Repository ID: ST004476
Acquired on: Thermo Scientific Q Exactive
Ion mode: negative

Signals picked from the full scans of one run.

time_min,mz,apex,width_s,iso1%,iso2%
17.40,520.972,4.5e5,2,-,-
17.40,756.951,4.1e5,3,-,-
17.40,606.998,3.8e5,5,-,-
17.40,468.946,3.6e5,4,-,-
17.40,427.964,2.9e5,4,-,-
17.40,725.953,2.3e5,2,-,-
17.40,807.955,2.0e5,4,-,-
17.40,492.006,1.1e5,4,-,-
17.40,594.961,7.6e5,3,-,-
17.40,650.012,7.3e5,35,47,-
17.40,650.987,5.8e5,5,-,-
17.40,770.947,5.3e5,4,-,-
17.40,688.944,5.2e5,5,-,-
17.40,684.949,3.3e5,2,-,-
17.40,542.479,2.8e5,4,-,-
17.40,444.991,2.7e5,4,-,-
17.40,904.983,2.6e5,1,-,-
17.40,141.054,2.2e5,6,-,-
17.41,606.942,5.4e5,4,-,-
17.41,795.973,4.2e5,1,-,-
17.41,509.966,3.1e5,3,-,-
17.41,794.966,3.1e5,3,-,-
17.41,720.950,2.3e5,5,-,-
17.41,729.945,2.0e5,2,-,-
17.41,336.971,9.2e5,4,-,-
17.41,361.993,6.2e5,4,-,-
17.41,712.962,5.5e5,3,-,-
17.41,486.982,5.4e5,4,-,-
17.41,778.934,4.5e5,3,19,-
17.41,674.948,4.4e5,5,-,-
17.41,755.974,3.9e5,4,-,-
17.41,512.957,3.7e5,3,-,-
17.41,279.990,3.5e5,6,-,-
17.41,838.954,3.2e5,2,-,-
17.41,143.999,2.9e5,9,-,-
17.41,636.462,2.5e5,4,-,-
17.41,595.463,2.4e5,4,-,-
17.41,534.981,2.2e5,4,-,-
17.41,786.920,2.2e5,2,-,-
17.41,263.149,2.0e5,10,-,-
17.41,502.975,1.9e5,2,-,-
17.41,321.991,1.4e5,3,-,-
17.41,728.937,1.2e5,2,-,-
17.42,598.954,7.0e5,7,-,-
17.42,362.987,5.4e5,4,-,-
17.42,696.931,5.2e5,4,-,-
17.42,630.959,4.8e5,3,-,-
17.42,280.985,4.0e5,4,-,-
17.42,254.967,3.8e5,3,-,-
17.42,404.979,3.6e5,3,-,-
17.42,592.946,3.3e5,4,-,-
17.42,583.981,2.8e5,3,-,-
17.42,295.089,2.8e5,2,-,-
17.42,763.961,2.4e5,6,-,-
17.42,602.948,2.3e5,2,-,-
17.42,137.028,2.1e5,4,-,-
17.42,614.957,2.0e5,2,-,-
17.42,377.091,1.9e5,3,-,-
17.42,283.961,1.9e5,7,-,-
17.42,556.944,1.7e5,2,-,-
17.42,122.025,1.3e5,34,-,-
17.42,180.041,5.0e5,3,-,-
17.42,458.966,4.6e5,4,-,-
17.42,614.929,3.9e5,4,-,-
17.42,742.958,2.0e5,2,-,-
17.43,516.951,8.2e5,4,-,-
17.43,376.963,5.4e5,5,-,-
17.43,524.938,4.6e5,4,-,-
17.43,494.969,4.4e5,8,-,-
17.43,553.959,4.2e5,5,-,-
17.43,369.980,2.7e5,3,-,-
17.43,265.074,2.7e5,3,-,-
17.43,483.965,2.1e5,5,-,-
17.43,101.011,1.9e5,14,-,-
17.43,584.959,1.9e5,3,-,-
17.43,327.999,1.9e5,4,-,-
17.43,570.962,1.8e5,2,-,-
17.43,646.933,1.7e5,2,-,-
17.43,471.955,1.7e5,2,-,-
17.43,298.931,7.0e5,7,-,-
17.43,466.953,7.0e5,4,-,-
17.43,197.048,6.9e5,3,-,-
17.43,380.935,6.5e5,5,-,-
17.43,548.956,5.8e5,4,-,-
17.43,82.003,5.3e5,2,-,-
17.43,532.925,4.5e5,2,-,-
17.43,180.037,4.2e5,3,-,-
17.43,294.960,4.0e5,5,-,-
17.43,120.017,3.8e5,2,-,-
17.43,121.031,3.8e5,36,-,-
17.43,510.943,3.7e5,3,-,-
17.43,462.938,3.3e5,4,-,-
17.43,463.969,2.8e5,3,-,-
17.43,544.940,2.7e5,3,-,-
17.43,540.912,2.6e5,3,-,-
17.43,638.947,2.6e5,3,-,-
17.43,330.989,2.5e5,5,-,-
17.43,125.043,2.4e5,6,-,-
17.43,365.031,2.1e5,2,-,-
17.43,221.031,1.9e5,2,-,-
17.43,428.958,1.8e5,3,-,-
17.43,138.020,1.8e5,2,-,-
17.43,484.919,1.8e5,2,-,-
17.43,491.953,1.8e5,2,-,-
17.43,758.931,1.7e5,1,-,-
17.44,276.949,3.7e5,9,-,-
17.44,412.966,3.2e5,5,-,-
17.44,227.005,3.0e5,2,-,-
17.44,91.030,2.2e5,2,-,-
17.44,264.008,2.1e5,9,-,-
17.44,118.041,2.0e5,2,-,-
17.44,346.010,1.9e5,5,-,-
17.44,137.035,1.4e5,32,-,-
17.44,384.950,8.4e5,5,-,-
17.44,166.983,8.2e5,3,-,-
17.44,114.980,4.2e5,9,-,-
17.44,248.985,3.0e5,7,-,-
17.44,358.953,2.4e5,6,-,-
17.44,340.989,2.2e5,6,-,-
17.44,622.915,1.9e5,2,-,-
17.44,148.061,1.8e5,32,-,-
17.44,137.996,1.7e5,6,-,-
17.44,410.003,1.7e5,7,-,-
17.44,198.981,1.5e5,4,-,-
17.44,400.924,1.5e5,2,-,-
17.44,690.922,1.3e5,2,-,-
17.45,434.948,8.1e5,6,-,-
17.45,158.970,6.6e5,7,-,-
17.45,240.973,5.0e5,6,-,-
17.45,450.922,4.0e5,4,-,-
17.45,386.942,3.6e5,6,-,-
17.45,392.937,2.6e5,6,-,-
17.45,346.956,2.4e5,2,-,-
17.45,135.045,1.7e5,3,-,-
17.45,248.996,1.5e5,4,-,-
17.45,502.956,1.4e5,3,-,-
17.45,572.917,1.3e5,3,-,-
17.45,322.975,1.2e5,3,-,-
17.45,281.107,1.4e5,3,-,-
17.45,232.965,1.2e5,6,-,-
17.46,162.940,5.7e5,2,-,-
17.46,100.010,5.6e5,19,-,-
17.46,368.919,4.8e5,5,-,-
17.46,196.994,3.3e5,3,-,-
17.46,474.940,2.2e5,5,-,-
17.46,200.023,1.3e5,2,-,-
17.46,150.002,1.2e5,31,-,-
17.46,408.911,1.2e5,2,-,-
17.46,83.025,4.9e5,2,-,-
17.46,114.936,2.1e5,2,-,-
17.46,436.927,1.6e5,3,-,-
17.46,388.922,1.5e5,8,-,-
17.46,518.930,1.3e5,2,-,-
17.46,235.953,1.2e5,2,-,-
17.47,247.984,8.5e5,7,-,-
17.47,101.981,7.1e5,2,-,-
17.47,330.964,2.9e5,6,-,-
17.47,245.997,2.8e5,6,-,-
17.47,346.937,2.7e5,4,-,-
17.47,166.993,2.3e5,16,-,-
17.47,428.940,2.2e5,5,-,-
17.47,99.039,2.2e5,9,-,-
17.47,164.978,2.1e5,14,-,-
17.47,402.916,1.5e5,5,-,-
17.47,181.090,1.5e5,3,-,-
17.47,136.991,1.4e5,33,-,-
17.47,452.901,1.3e5,2,-,-
17.47,470.924,1.1e5,3,-,-
17.48,172.958,6.2e5,3,-,-
17.48,304.939,4.4e5,7,-,-
17.48,248.960,3.0e5,8,-,-
17.48,178.934,2.5e5,10,-,-
17.48,100.004,2.4e5,3,-,-
17.48,376.906,2.3e5,7,-,-
17.48,145.971,2.2e5,2,-,-
17.48,179.976,2.0e5,18,-,-
17.48,154.947,1.8e5,3,-,-
17.48,458.909,1.5e5,3,-,-
17.48,232.979,1.4e5,2,-,-
17.48,258.986,9.2e5,12,-,-
17.48,310.935,7.0e5,7,-,-
17.48,95.980,3.8e5,7,-,-
17.48,130.087,2.2e5,33,-,-
17.48,329.979,2.1e5,6,-,-
17.48,354.924,1.9e5,6,-,-
17.48,264.934,1.7e5,4,-,-
17.48,247.976,1.4e5,7,-,-
17.48,92.025,1.3e5,4,-,-
17.48,287.969,1.3e5,3,-,-
17.48,256.921,1.2e5,2,-,-
17.49,286.916,6.0e5,5,-,-
17.49,98.974,2.5e5,7,-,-
17.49,320.913,1.9e5,6,-,-
17.49,326.908,1.7e5,6,-,-
17.49,117.929,1.4e5,2,-,-
17.49,97.041,1.4e5,23,-,-
17.49,392.880,1.3e5,3,-,-
17.49,227.201,1.2e5,5,-,-
17.49,310.877,1.1e5,6,-,-
17.49,87.045,2.7e5,7,-,-
